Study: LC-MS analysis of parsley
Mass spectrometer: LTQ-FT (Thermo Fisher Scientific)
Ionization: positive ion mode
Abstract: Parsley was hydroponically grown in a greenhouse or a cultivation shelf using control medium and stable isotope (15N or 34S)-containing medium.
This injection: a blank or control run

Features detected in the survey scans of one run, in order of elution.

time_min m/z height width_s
68.26 343.266 8.7e3 22
68.30 526.205 6.6e3 38
68.33 613.905 5.3e3 45
68.33 480.454 5.2e3 18
68.33 736.682 5.0e3 22
68.37 327.271 7.1e3 47
68.41 249.206 8.9e3 20
68.44 324.207 9.1e3 27
68.44 581.582 8.0e3 47
68.44 650.001 7.0e3 22
68.44 613.891 5.1e3 13
68.44 480.440 5.0e3 27
68.44 690.624 4.8e3 11
68.44 552.503 4.6e3 16
68.48 736.664 5.3e3 47
68.56 581.602 7.3e3 18
68.56 650.018 6.8e3 25
68.56 480.454 4.7e3 9
68.63 480.458 5.8e3 13
68.70 343.266 9.2e3 27
68.74 249.206 9.4e3 20
68.74 581.594 7.4e3 18
68.74 526.209 6.8e3 33
68.74 1381.243 5.1e3 20
68.74 480.449 5.1e3 49
68.74 1105.009 4.3e3 20
68.78 690.643 4.8e3 67
68.89 650.000 6.2e3 9
68.89 581.579 6.2e3 11
68.93 526.202 6.9e3 16
68.96 581.607 7.5e3 13
68.96 650.029 6.9e3 16
69.00 249.206 8.7e3 25
69.04 581.626 8.5e3 9
69.04 650.051 7.4e3 16
69.04 526.236 7.4e3 18
69.04 480.475 5.8e3 16
69.04 613.938 5.4e3 16
69.08 392.287 6.2e3 167
69.11 341.250 7.8e3 38
69.15 327.271 7.8e3 42
69.15 480.463 5.7e3 25
69.26 343.266 9.4e3 18
69.30 581.607 7.8e3 18
69.30 650.028 6.7e3 20
69.38 359.261 5.9e3 71
69.41 736.703 5.0e3 11
69.49 480.452 5.4e3 36
69.56 324.207 9.3e3 53
69.56 581.589 6.8e3 11
69.56 650.009 6.2e3 16
69.56 526.199 5.7e3 11
69.56 436.254 4.9e3 38
69.56 480.444 4.4e3 16
69.56 736.672 4.2e3 18
69.64 327.271 8.5e3 18
69.67 650.033 8.4e3 45
69.67 581.608 8.0e3 20
69.67 526.216 7.9e3 22
69.67 341.251 7.2e3 46
69.71 345.282 4.2e3 103
69.82 613.919 5.6e3 53
69.82 736.693 5.5e3 20
69.82 552.525 4.4e3 49
69.86 359.261 4.7e3 37
69.89 249.206 9.0e3 29
69.97 581.625 7.1e3 9
69.97 526.233 6.1e3 16
69.97 736.716 5.6e3 13
69.97 480.476 4.9e3 24
69.97 613.937 4.6e3 7
70.01 199.988 4.9e3 9
70.08 581.595 8.8e3 29
70.08 650.015 7.3e3 8
70.15 650.053 6.0e3 20
70.15 736.722 4.6e3 15
70.18 249.206 9.9e3 18
70.18 442.028 4.2e3 65
70.22 613.921 5.9e3 56
70.22 250.178 5.1e3 33
70.22 455.384 4.6e3 22
70.30 526.226 8.7e3 9
70.30 480.466 6.7e3 27
70.30 1381.285 6.1e3 46
70.30 1105.042 5.0e3 36
70.30 224.186 4.6e3 38
70.34 581.618 9.3e3 14
70.34 650.042 8.6e3 49
70.34 341.251 6.9e3 18
70.34 613.929 6.2e3 31
70.38 526.206 8.1e3 9
70.38 650.015 7.4e3 16
70.38 480.452 6.0e3 22
70.38 736.682 5.9e3 15
70.38 690.640 4.9e3 20
70.38 552.517 4.3e3 11
70.41 581.606 7.9e3 33
70.41 480.458 5.8e3 20
70.52 343.266 9.6e3 15
70.52 1105.055 4.4e3 18
70.56 480.469 5.2e3 13
70.67 327.271 7.2e3 55
70.67 650.059 6.8e3 24
70.70 526.232 7.3e3 11
70.70 613.936 5.5e3 22
70.70 736.722 5.3e3 20
70.70 480.475 5.1e3 20
70.70 552.542 4.3e3 16
70.78 581.631 6.8e3 26
70.78 480.493 5.6e3 45
70.81 613.944 5.0e3 35
70.85 581.638 7.7e3 29
70.85 650.068 7.0e3 20
70.85 613.953 5.0e3 27
70.85 480.489 4.8e3 22
70.89 341.251 9.3e3 60
70.89 581.613 6.8e3 31
70.93 526.247 6.5e3 18
70.93 1381.327 4.8e3 20
70.93 736.736 4.7e3 31
70.96 324.207 9.2e3 97
70.96 581.644 6.1e3 9
71.00 690.665 4.8e3 29
71.00 1105.047 4.5e3 18
71.04 581.620 8.5e3 18
71.04 650.044 7.5e3 20
71.04 526.230 7.5e3 13
71.04 613.932 5.6e3 16
71.04 480.472 5.4e3 9
71.04 345.282 4.8e3 95
71.04 552.539 4.4e3 13
71.11 480.483 4.7e3 33
71.18 359.261 5.4e3 55
71.18 526.223 5.0e3 11
71.22 650.013 5.7e3 33
71.22 581.578 4.5e3 16
71.26 526.208 7.2e3 31
71.26 581.597 7.1e3 18
71.30 327.271 9.3e3 42
71.30 256.300 8.1e3 16
71.30 650.021 7.5e3 29
71.30 228.196 5.9e3 40
71.30 690.647 4.7e3 27
71.30 552.522 4.2e3 24
71.33 371.363 5.9e3 9
71.33 736.689 5.6e3 29
71.33 480.459 5.3e3 16
71.37 581.605 8.2e3 18
71.37 526.216 7.5e3 13
71.37 650.031 6.7e3 22
71.37 272.222 4.6e3 22
71.37 1105.015 4.5e3 27
71.41 371.363 7.5e3 9
71.44 650.004 4.8e3 11
71.48 526.202 6.0e3 11
71.48 581.590 5.7e3 16
71.48 480.446 4.5e3 11
71.52 327.271 8.9e3 29
71.55 341.251 9.1e3 44
71.55 1381.251 5.6e3 18
71.59 324.207 8.3e3 38
71.59 613.908 5.6e3 16
71.63 581.618 7.2e3 16
71.63 526.229 6.6e3 13
71.63 392.288 5.0e3 69
71.63 613.930 4.8e3 16
71.70 581.639 6.8e3 11
71.70 650.048 6.5e3 13
71.70 480.478 4.9e3 11
71.70 613.940 4.7e3 11
71.70 228.196 4.4e3 9
71.81 581.610 9.1e3 49
71.81 1105.030 4.7e3 36
71.85 650.029 7.1e3 13
71.85 613.917 6.0e3 13
71.85 480.458 5.7e3 18
71.85 690.654 5.2e3 13
71.89 526.215 6.9e3 18
71.89 1381.264 5.3e3 13
71.93 581.593 6.3e3 9
71.93 650.015 5.9e3 13
71.93 526.207 5.9e3 13
71.93 736.674 4.4e3 33
71.96 480.463 6.1e3 36
72.00 359.261 5.7e3 29
72.00 304.300 4.7e3 18
72.07 581.626 6.8e3 16
72.18 552.532 4.4e3 49
72.22 341.250 9.2e3 9
72.22 736.689 5.6e3 20
72.22 1381.246 5.1e3 22
72.22 1105.014 4.9e3 18
72.22 552.523 4.9e3 27
72.22 850.023 4.3e3 29
72.26 324.207 9.4e3 45
72.26 526.213 7.9e3 18
72.26 736.699 5.8e3 42
72.29 526.202 6.2e3 28
72.29 581.590 6.2e3 13
72.29 480.448 4.8e3 13
